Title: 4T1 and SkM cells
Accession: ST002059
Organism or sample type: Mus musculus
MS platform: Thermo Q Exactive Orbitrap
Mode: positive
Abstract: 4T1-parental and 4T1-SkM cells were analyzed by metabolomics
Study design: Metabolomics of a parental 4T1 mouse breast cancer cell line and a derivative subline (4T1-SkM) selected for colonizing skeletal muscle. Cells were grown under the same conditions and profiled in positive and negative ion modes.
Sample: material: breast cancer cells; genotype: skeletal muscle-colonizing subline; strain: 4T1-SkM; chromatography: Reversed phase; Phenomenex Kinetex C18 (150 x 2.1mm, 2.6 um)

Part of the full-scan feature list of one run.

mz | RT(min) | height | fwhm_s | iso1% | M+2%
392.706 | 0.71 | 3.3e4 | 3 | - | -
190.971 | 0.71 | 2.8e4 | 2 | - | -
187.126 | 0.72 | 5.9e4 | 5 | - | -
332.095 | 0.72 | 5.0e4 | 2 | - | -
656.696 | 0.72 | 4.0e4 | 2 | - | -
135.080 | 0.72 | 3.9e4 | 11 | - | -
168.990 | 0.72 | 3.8e4 | 2 | - | -
450.664 | 0.72 | 3.7e4 | 3 | - | -
113.060 | 0.72 | 8.4e4 | 63 | - | -
211.136 | 0.72 | 4.7e4 | 3 | - | -
85.065 | 0.72 | 3.9e4 | 10 | - | -
174.112 | 0.72 | 3.9e4 | 2 | - | -
194.096 | 0.73 | 1.5e5 | 4 | - | -
208.118 | 0.73 | 6.1e4 | 2 | - | -
554.649 | 0.73 | 3.6e4 | 2 | - | -
113.071 | 0.73 | 1.2e5 | 73 | - | -
88.039 | 0.73 | 1.0e5 | 57 | - | -
144.102 | 0.73 | 1.0e5 | 5 | - | -
152.057 | 0.73 | 6.4e4 | 4 | - | -
143.034 | 0.73 | 5.5e4 | 11 | - | -
209.120 | 0.73 | 5.2e4 | 4 | - | -
128.107 | 0.73 | 3.3e4 | 3 | - | -
436.688 | 0.73 | 3.3e4 | 3 | - | -
486.657 | 0.74 | 4.9e4 | 2 | - | -
608.613 | 0.74 | 4.5e4 | 3 | - | -
96.044 | 0.74 | 4.1e4 | 58 | - | -
120.077 | 0.74 | 3.9e4 | 2 | - | -
634.589 | 0.74 | 3.1e4 | 2 | - | -
173.092 | 0.74 | 6.2e4 | 2 | - | -
366.721 | 0.74 | 4.0e4 | 3 | - | -
101.096 | 0.74 | 4.0e4 | 60 | - | -
104.071 | 0.75 | 1.3e5 | 5 | - | -
250.803 | 0.75 | 7.9e4 | 4 | - | -
192.845 | 0.75 | 6.9e4 | 7 | - | -
308.762 | 0.75 | 6.7e4 | 4 | - | -
306.765 | 0.75 | 4.7e4 | 3 | - | -
324.735 | 0.75 | 4.5e4 | 3 | - | -
378.729 | 0.75 | 4.2e4 | 3 | - | -
119.081 | 0.75 | 3.5e4 | 6 | - | -
125.096 | 0.75 | 3.4e4 | 8 | - | -
102.535 | 0.76 | 1.6e5 | 2 | - | -
268.820 | 0.76 | 6.5e4 | 7 | - | -
248.806 | 0.76 | 5.9e4 | 5 | - | -
293.874 | 0.76 | 4.4e4 | 6 | - | -
291.830 | 0.76 | 4.3e4 | 5 | - | -
144.138 | 0.76 | 4.2e4 | 9 | - | -
274.830 | 0.76 | 3.9e4 | 4 | - | -
156.102 | 0.76 | 3.8e4 | 5 | - | -
582.060 | 0.76 | 3.6e4 | 5 | - | -
208.817 | 0.76 | 3.0e4 | 4 | - | -
231.874 | 0.76 | 7.4e4 | 7 | - | -
252.848 | 0.76 | 7.1e4 | 7 | - | -
316.892 | 0.76 | 6.8e4 | 4 | - | -
233.872 | 0.76 | 6.5e4 | 6 | - | -
156.063 | 0.76 | 5.4e4 | 2 | - | -
310.759 | 0.76 | 4.7e4 | 4 | - | -
369.007 | 0.76 | 4.6e4 | 1 | - | -
270.817 | 0.76 | 4.5e4 | 5 | - | -
289.833 | 0.76 | 4.1e4 | 3 | - | -
264.852 | 0.76 | 3.0e4 | 5 | - | -
249.108 | 0.77 | 9.6e4 | 2 | - | -
347.025 | 0.77 | 7.9e4 | 3 | - | -
199.033 | 0.77 | 7.3e4 | 4 | - | -
260.930 | 0.77 | 7.2e4 | 4 | - | -
190.848 | 0.77 | 5.8e4 | 6 | - | -
325.043 | 0.77 | 5.4e4 | 2 | - | -
212.953 | 0.77 | 4.9e4 | 5 | - | -
318.889 | 0.77 | 4.7e4 | 4 | - | -
126.103 | 0.77 | 4.3e4 | 6 | - | -
230.964 | 0.77 | 4.0e4 | 8 | - | -
216.940 | 0.77 | 3.7e4 | 6 | - | -
210.856 | 0.77 | 3.4e4 | 4 | - | -
208.859 | 0.77 | 3.3e4 | 5 | - | -
312.803 | 0.77 | 3.2e4 | 3 | - | -
98.071 | 0.77 | 2.8e4 | 2 | - | -
235.868 | 0.77 | 2.7e4 | 3 | - | -
189.073 | 0.77 | 2.4e4 | 2 | - | -
87.092 | 0.77 | 7.3e4 | 5 | - | -
79.021 | 0.77 | 3.2e4 | 2 | - | -
191.927 | 0.77 | 3.1e4 | 7 | - | -
213.185 | 0.77 | 2.9e4 | 9 | - | -
330.073 | 0.78 | 2.0e5 | 2 | - | -
118.123 | 0.78 | 1.2e5 | 3 | - | -
352.055 | 0.78 | 7.4e4 | 2 | - | -
298.951 | 0.79 | 3.0e5 | 4 | - | -
320.933 | 0.79 | 2.1e5 | 4 | - | -
258.933 | 0.79 | 2.0e5 | 4 | - | -
187.108 | 0.79 | 1.6e5 | 2 | - | -
157.011 | 0.79 | 1.2e5 | 4 | - | -
378.892 | 0.79 | 8.5e4 | 4 | - | -
418.910 | 0.79 | 8.3e4 | 4 | - | -
276.969 | 0.79 | 7.2e4 | 3 | - | -
472.000 | 0.79 | 7.0e4 | 6 | - | -
175.913 | 0.79 | 6.9e4 | 8 | - | -
222.929 | 0.79 | 6.0e4 | 8 | - | -
214.942 | 0.79 | 5.9e4 | 9 | - | -
201.986 | 0.79 | 5.4e4 | 8 | - | -
132.987 | 0.79 | 5.3e4 | 6 | - | -
236.951 | 0.79 | 5.1e4 | 4 | - | -
83.022 | 0.79 | 4.2e4 | 7 | - | -
139.048 | 0.79 | 3.4e4 | 6 | - | -
82.026 | 0.79 | 3.3e4 | 5 | - | -
170.961 | 0.79 | 3.3e4 | 7 | - | -
396.928 | 0.79 | 3.2e4 | 2 | - | -
252.174 | 0.79 | 3.0e4 | 6 | - | -
150.932 | 0.79 | 2.8e4 | 4 | - | -
185.942 | 0.79 | 2.7e4 | 5 | - | -
100.112 | 0.79 | 2.6e4 | 6 | - | -
189.888 | 0.79 | 2.5e4 | 1 | - | -
200.975 | 0.79 | 4.5e5 | 4 | - | -
235.916 | 0.79 | 1.7e5 | 7 | - | -
245.945 | 0.79 | 1.2e5 | 8 | - | -
173.916 | 0.79 | 1.0e5 | 9 | - | -
297.916 | 0.79 | 9.7e4 | 8 | - | -
251.888 | 0.79 | 9.0e4 | 7 | - | -
110.522 | 0.79 | 8.5e4 | 4 | - | -
229.118 | 0.79 | 8.1e4 | 1 | - | -
213.983 | 0.79 | 7.6e4 | 9 | - | -
195.099 | 0.79 | 5.8e4 | 9 | - | -
237.913 | 0.79 | 5.8e4 | 7 | - | -
190.971 | 0.79 | 5.7e4 | 8 | - | -
262.877 | 0.79 | 5.6e4 | 7 | - | -
440.892 | 0.79 | 5.3e4 | 4 | - | -
264.989 | 0.79 | 5.2e4 | 7 | - | -
376.847 | 0.79 | 4.9e4 | 5 | - | -
128.018 | 0.79 | 4.7e4 | 6 | - | -
254.845 | 0.79 | 4.5e4 | 6 | - | -
214.002 | 0.79 | 4.3e4 | 2 | - | -
158.986 | 0.79 | 4.0e4 | 7 | - | -
313.888 | 0.79 | 3.9e4 | 5 | - | -
256.889 | 0.79 | 3.9e4 | 7 | - | -
324.877 | 0.79 | 3.9e4 | 6 | - | -
314.848 | 0.79 | 3.8e4 | 6 | - | -
99.014 | 0.79 | 3.7e4 | 3 | - | -
252.944 | 0.79 | 3.3e4 | 7 | - | -
274.900 | 0.79 | 3.3e4 | 7 | - | -
194.967 | 0.79 | 3.3e4 | 3 | - | -
280.162 | 0.79 | 3.2e4 | 7 | - | -
231.903 | 0.79 | 3.0e4 | 6 | - | -
266.849 | 0.79 | 2.9e4 | 2 | - | -
167.068 | 0.79 | 2.9e4 | 4 | - | -
205.118 | 0.80 | 3.8e5 | 2 | - | -
229.907 | 0.80 | 8.5e4 | 8 | - | -
227.100 | 0.80 | 7.3e4 | 1 | - | -
301.141 | 0.80 | 5.7e4 | 10 | - | -
131.534 | 0.80 | 4.7e4 | 7 | - | -
260.011 | 0.80 | 4.3e4 | 6 | - | -
181.083 | 0.80 | 4.0e4 | 8 | - | -
232.917 | 0.80 | 2.8e4 | 4 | - | -
81.520 | 0.81 | 4.1e5 | 3 | - | -
155.592 | 0.81 | 9.3e4 | 1 | - | -
199.133 | 0.81 | 2.6e4 | 6 | - | -
103.032 | 0.81 | 2.5e4 | 6 | - | -
170.118 | 0.81 | 2.2e4 | 4 | - | -
150.058 | 0.81 | 8.9e4 | 2 | - | -
174.995 | 0.81 | 5.9e4 | 8 | - | -
324.033 | 0.82 | 1.2e5 | 1 | - | -
245.113 | 0.82 | 1.1e5 | 2 | - | -
158.964 | 0.82 | 6.3e4 | 5 | - | -
99.013 | 0.82 | 5.7e4 | 2 | - | -
148.043 | 0.82 | 4.0e4 | 1 | - | -
94.065 | 0.82 | 2.9e4 | 6 | - | -
392.034 | 0.82 | 2.8e5 | 1 | - | -
234.956 | 0.82 | 2.0e5 | 8 | - | -
450.018 | 0.82 | 1.3e5 | 7 | - | -
146.118 | 0.82 | 1.2e5 | 2 | - | -
269.160 | 0.82 | 1.0e5 | 2 | - | -
490.011 | 0.82 | 8.7e4 | 1 | - | -
183.945 | 0.82 | 8.0e4 | 8 | - | -
226.951 | 0.82 | 7.9e4 | 6 | - | -
236.957 | 0.82 | 6.5e4 | 8 | - | -
198.011 | 0.82 | 6.4e4 | 7 | - | -
230.168 | 0.82 | 6.2e4 | 2 | - | -
123.040 | 0.82 | 5.9e4 | 7 | - | -
174.957 | 0.82 | 5.3e4 | 11 | - | -
449.994 | 0.82 | 5.2e4 | 1 | - | -
115.957 | 0.82 | 4.2e4 | 7 | - | -
100.050 | 0.82 | 3.8e4 | 11 | - | -
270.933 | 0.82 | 3.5e4 | 8 | - | -
316.961 | 0.82 | 3.2e4 | 5 | - | -
238.952 | 0.82 | 2.5e4 | 6 | - | -
94.545 | 0.82 | 2.5e4 | 2 | - | -
239.935 | 0.82 | 2.3e4 | 4 | - | -
97.040 | 0.82 | 2.1e4 | 4 | - | -
106.050 | 0.82 | 2.0e4 | 2 | - | -
135.084 | 0.83 | 2.9e5 | 2 | - | -
177.958 | 0.83 | 1.6e5 | 8 | - | -
156.077 | 0.83 | 1.5e5 | 2 | - | -
189.073 | 0.83 | 1.3e5 | 2 | - | -
213.135 | 0.83 | 1.1e5 | 1 | - | -
110.522 | 0.83 | 1.0e5 | 3 | - | -
234.539 | 0.83 | 8.3e4 | 1 | - | -
167.093 | 0.83 | 7.8e4 | 2 | - | -
211.940 | 0.83 | 6.2e4 | 7 | - | -
109.522 | 0.83 | 5.7e4 | 6 | - | -
153.091 | 0.83 | 4.5e4 | 12 | - | -
146.980 | 0.83 | 3.7e4 | 6 | - | -
123.117 | 0.83 | 2.5e4 | 4 | - | -
141.066 | 0.84 | 6.1e4 | 1 | - | -
111.520 | 0.84 | 3.4e4 | 6 | - | -
127.112 | 0.84 | 2.7e4 | 5 | - | -
260.197 | 0.84 | 3.2e5 | 1 | - | -
147.113 | 0.84 | 2.4e5 | 2 | - | -
156.984 | 0.84 | 1.8e5 | 8 | - | -
123.049 | 0.84 | 1.1e5 | 7 | - | -
131.104 | 0.84 | 1.1e5 | 3 | - | -
274.187 | 0.84 | 8.0e4 | 2 | - | -
193.930 | 0.84 | 7.7e4 | 17 | - | -
282.178 | 0.84 | 6.4e4 | 1 | - | -
99.014 | 0.84 | 5.9e4 | 2 | - | -
204.918 | 0.84 | 5.7e4 | 8 | - | -
158.981 | 0.84 | 5.4e4 | 8 | - | -
171.006 | 0.84 | 4.4e4 | 7 | - | -
176.953 | 0.84 | 4.0e4 | 7 | - | -
271.686 | 0.84 | 3.8e4 | 2 | - | -
261.491 | 0.84 | 3.7e4 | 6 | - | -
83.085 | 0.84 | 3.3e4 | 11 | - | -
140.021 | 0.84 | 3.2e4 | 4 | - | -
136.931 | 0.84 | 2.5e4 | 4 | - | -
99.080 | 0.84 | 2.5e4 | 6 | - | -
152.947 | 0.84 | 2.4e4 | 4 | - | -
124.544 | 0.84 | 2.3e4 | 4 | - | -
195.968 | 0.85 | 3.2e5 | 8 | - | -
686.098 | 0.85 | 2.5e5 | 2 | 27 | -
275.934 | 0.85 | 1.0e5 | 8 | - | -
149.940 | 0.85 | 8.7e4 | 19 | - | -
208.982 | 0.85 | 8.1e4 | 12 | - | -
133.968 | 0.85 | 6.0e4 | 8 | - | -
131.930 | 0.85 | 5.6e4 | 10 | - | -
170.958 | 0.85 | 3.9e4 | 5 | - | -
291.906 | 0.85 | 3.8e4 | 8 | - | -
189.959 | 0.85 | 3.6e4 | 8 | - | -
199.169 | 0.85 | 3.0e4 | 6 | - | -
113.017 | 0.85 | 2.6e4 | 5 | - | -
185.154 | 0.85 | 2.6e4 | 5 | - | -
187.133 | 0.85 | 2.4e4 | 3 | - | -
137.096 | 0.85 | 2.0e4 | 3 | - | -
364.065 | 0.85 | 3.3e5 | 2 | - | -
156.102 | 0.85 | 2.4e5 | 1 | - | -
162.050 | 0.85 | 2.1e5 | 1 | - | -
160.133 | 0.85 | 2.1e5 | 1 | - | -
386.047 | 0.85 | 1.7e5 | 1 | - | -
153.054 | 0.85 | 1.6e5 | 1 | - | -
215.624 | 0.85 | 1.5e5 | 2 | - | -
174.953 | 0.85 | 1.4e5 | 9 | - | -
223.963 | 0.85 | 1.3e5 | 7 | - | -
190.012 | 0.85 | 1.2e5 | 1 | - | -
140.068 | 0.85 | 1.1e5 | 2 | - | -
119.083 | 0.85 | 8.1e4 | 1 | - | -
187.000 | 0.85 | 7.5e4 | 13 | - | -
162.998 | 0.85 | 5.8e4 | 6 | - | -
169.977 | 0.85 | 4.2e4 | 6 | - | -
111.984 | 0.85 | 4.1e4 | 6 | - | -
193.131 | 0.85 | 3.7e4 | 5 | - | -
138.986 | 0.85 | 3.5e4 | 5 | - | -
100.011 | 0.85 | 3.4e4 | 3 | - | -
138.995 | 0.85 | 3.1e4 | 5 | - | -
140.982 | 0.85 | 2.7e4 | 4 | - | -
203.102 | 0.85 | 2.7e4 | 1 | - | -
128.107 | 0.85 | 2.6e4 | 4 | - | -
153.993 | 0.85 | 2.5e4 | 4 | - | -
155.013 | 0.85 | 2.5e4 | 4 | - | -
197.154 | 0.85 | 2.4e4 | 3 | - | -
137.060 | 0.85 | 2.1e4 | 4 | - | -
98.071 | 0.85 | 2.0e4 | 3 | - | -
146.092 | 0.86 | 1.4e5 | 1 | - | -
173.092 | 0.86 | 8.6e4 | 2 | - | -
238.927 | 0.86 | 5.8e4 | 8 | - | -
168.961 | 0.86 | 4.6e4 | 7 | - | -
227.983 | 0.86 | 4.0e4 | 6 | - | -
90.507 | 0.86 | 3.6e4 | 4 | - | -
114.971 | 0.86 | 2.7e4 | 3 | - | -
156.966 | 0.86 | 2.5e4 | 4 | - | -
228.232 | 0.86 | 2.4e4 | 7 | - | -
155.070 | 0.86 | 2.1e4 | 3 | - | -
216.120 | 0.87 | 3.6e5 | 2 | - | -
233.113 | 0.87 | 1.3e5 | 2 | - | -
230.113 | 0.87 | 8.4e4 | 2 | - | -
221.059 | 0.87 | 7.3e4 | 1 | - | -
95.086 | 0.87 | 4.9e4 | 61 | - | -
220.934 | 0.87 | 4.8e4 | 4 | - | -
108.517 | 0.87 | 4.7e4 | 5 | - | -
241.973 | 0.87 | 4.2e4 | 6 | - | -
213.978 | 0.87 | 4.1e4 | 3 | - | -
560.079 | 0.87 | 4.0e4 | 8 | - | -
318.129 | 0.87 | 3.6e4 | 1 | - | -
105.520 | 0.87 | 3.1e4 | 4 | - | -
241.216 | 0.87 | 3.0e4 | 8 | - | -
154.967 | 0.87 | 2.7e4 | 2 | - | -
169.595 | 0.87 | 1.9e5 | 1 | - | -
178.107 | 0.87 | 7.8e4 | 2 | - | -
119.001 | 0.87 | 5.9e4 | 7 | - | -
141.978 | 0.87 | 2.3e4 | 4 | - | -
116.995 | 0.87 | 1.9e4 | 1 | - | -
156.063 | 0.88 | 4.7e5 | 2 | - | -
79.021 | 0.88 | 2.0e5 | 2 | - | -
106.086 | 0.88 | 1.6e5 | 2 | - | -
241.115 | 0.88 | 8.1e4 | 2 | - | -
158.118 | 0.88 | 3.3e5 | 2 | - | -
176.788 | 0.88 | 2.1e5 | 1 | - | -
288.118 | 0.88 | 1.4e5 | 2 | - | -
264.678 | 0.88 | 1.1e5 | 1 | - | -
285.689 | 0.89 | 4.0e5 | 1 | - | -
206.048 | 0.89 | 3.9e5 | 1 | - | -
247.128 | 0.89 | 3.4e5 | 1 | - | -
124.052 | 0.89 | 3.1e5 | 1 | - | -
255.029 | 0.89 | 3.1e5 | 1 | - | -
102.055 | 0.89 | 2.9e5 | 20 | - | -
326.056 | 0.89 | 2.8e5 | 1 | - | -
126.536 | 0.89 | 2.6e5 | 1 | - | -
152.076 | 0.89 | 2.5e5 | 1 | - | -
635.141 | 0.89 | 2.5e5 | 1 | - | -
375.228 | 0.89 | 2.5e5 | 1 | - | -
312.858 | 0.89 | 2.5e5 | 1 | - | -
153.041 | 0.89 | 2.4e5 | 1 | - | -
296.124 | 0.89 | 2.3e5 | 1 | - | -
147.113 | 0.89 | 2.2e5 | 2 | - | -
313.026 | 0.89 | 2.1e5 | 1 | - | -
338.182 | 0.89 | 2.0e5 | 1 | - | -
148.096 | 0.89 | 2.0e5 | 2 | - | -
283.128 | 0.89 | 1.9e5 | 1 | - | -
207.639 | 0.89 | 1.9e5 | 1 | - | -
375.630 | 0.89 | 1.9e5 | 1 | - | -
310.139 | 0.89 | 1.9e5 | 1 | - | -
369.224 | 0.89 | 1.9e5 | 1 | - | -
252.144 | 0.89 | 1.8e5 | 1 | - | -
175.002 | 0.89 | 1.8e5 | 1 | - | -
348.070 | 0.89 | 1.7e5 | 2 | - | -
181.010 | 0.89 | 1.7e5 | 1 | - | -
260.147 | 0.89 | 1.7e5 | 1 | - | -
183.042 | 0.89 | 1.6e5 | 1 | - | -
450.031 | 0.89 | 1.5e5 | 1 | - | -
260.196 | 0.89 | 1.5e5 | 2 | - | -
143.082 | 0.89 | 1.5e5 | 2 | - | -
129.052 | 0.89 | 1.5e5 | 2 | - | -
120.981 | 0.89 | 1.4e5 | 20 | - | -
134.060 | 0.89 | 1.4e5 | 1 | - | -
119.035 | 0.89 | 1.4e5 | 2 | - | -
210.884 | 0.89 | 1.3e5 | 1 | - | -
171.113 | 0.89 | 1.2e5 | 1 | - | -
164.092 | 0.89 | 1.2e5 | 1 | - | -
162.076 | 0.89 | 1.2e5 | 1 | - | -
80.049 | 0.89 | 1.1e5 | 2 | - | -
476.277 | 0.89 | 1.1e5 | 1 | - | -
70.065 | 0.89 | 1.1e5 | 2 | - | -
211.039 | 0.89 | 1.1e5 | 1 | - | -
176.030 | 0.89 | 1.0e5 | 2 | - | -
308.582 | 0.89 | 1.0e5 | 1 | - | -
207.080 | 0.89 | 9.7e4 | 1 | - | -
182.528 | 0.89 | 9.3e4 | 1 | - | -
227.102 | 0.89 | 9.0e4 | 2 | - | -
271.990 | 0.89 | 9.0e4 | 1 | - | -
89.060 | 0.89 | 8.7e4 | 66 | - | -
131.082 | 0.89 | 8.6e4 | 15 | - | -
124.039 | 0.89 | 8.4e4 | 13 | - | -
361.222 | 0.89 | 7.5e4 | 1 | - | -
192.123 | 0.89 | 7.3e4 | 2 | - | -
352.603 | 0.89 | 7.3e4 | 2 | - | -
230.982 | 0.89 | 7.1e4 | 1 | - | -
85.028 | 0.89 | 7.1e4 | 2 | - | -
143.070 | 0.89 | 6.7e4 | 62 | - | -
126.055 | 0.89 | 5.6e4 | 7 | - | -
178.086 | 0.89 | 4.8e4 | 2 | - | -
157.122 | 0.89 | 4.8e4 | 7 | - | -
269.160 | 0.90 | 3.5e5 | 1 | - | -
146.042 | 0.90 | 2.9e5 | 1 | - | -
174.014 | 0.90 | 2.8e5 | 1 | - | -
159.969 | 0.90 | 2.6e5 | 53 | - | -
372.871 | 0.90 | 2.5e5 | 1 | 68 | -
317.854 | 0.90 | 2.0e5 | 1 | - | -
375.429 | 0.90 | 1.8e5 | 2 | - | -
121.040 | 0.90 | 1.6e5 | 1 | - | -
148.043 | 0.90 | 1.6e5 | 2 | - | -
181.460 | 0.90 | 1.6e5 | 2 | - | -
134.534 | 0.90 | 1.5e5 | 1 | - | -
271.686 | 0.90 | 1.5e5 | 1 | - | -
166.053 | 0.90 | 1.3e5 | 1 | - | -
72.044 | 0.90 | 4.5e4 | 4 | - | -
129.091 | 0.90 | 3.9e4 | 52 | - | -
100.029 | 0.90 | 3.8e4 | 5 | - | -
110.060 | 0.90 | 3.5e4 | 14 | - | -
141.959 | 0.90 | 4.0e5 | 53 | - | -
102.970 | 0.90 | 1.8e5 | 50 | - | -
73.065 | 0.90 | 1.6e5 | 17 | - | -
226.045 | 0.91 | 3.8e5 | 1 | - | -
121.065 | 0.91 | 1.6e5 | 1 | - | -
114.055 | 0.91 | 1.1e5 | 17 | - | -
290.086 | 0.91 | 1.1e5 | 1 | - | -
132.066 | 0.91 | 1.1e5 | 2 | - | -
118.065 | 0.91 | 7.8e4 | 1 | - | -
91.054 | 0.91 | 5.7e4 | 1 | - | -
266.138 | 0.91 | 5.7e4 | 2 | - | -
301.690 | 0.91 | 4.8e4 | 1 | - | -
95.049 | 0.91 | 3.8e4 | 1 | - | -
172.952 | 0.91 | 3.5e4 | 2 | - | -
195.099 | 0.91 | 3.4e4 | 14 | - | -
266.033 | 0.91 | 1.8e5 | 1 | - | -
322.187 | 0.91 | 1.4e5 | 1 | - | -
164.057 | 0.91 | 7.6e4 | 1 | - | -
201.985 | 0.91 | 3.7e4 | 14 | - | -
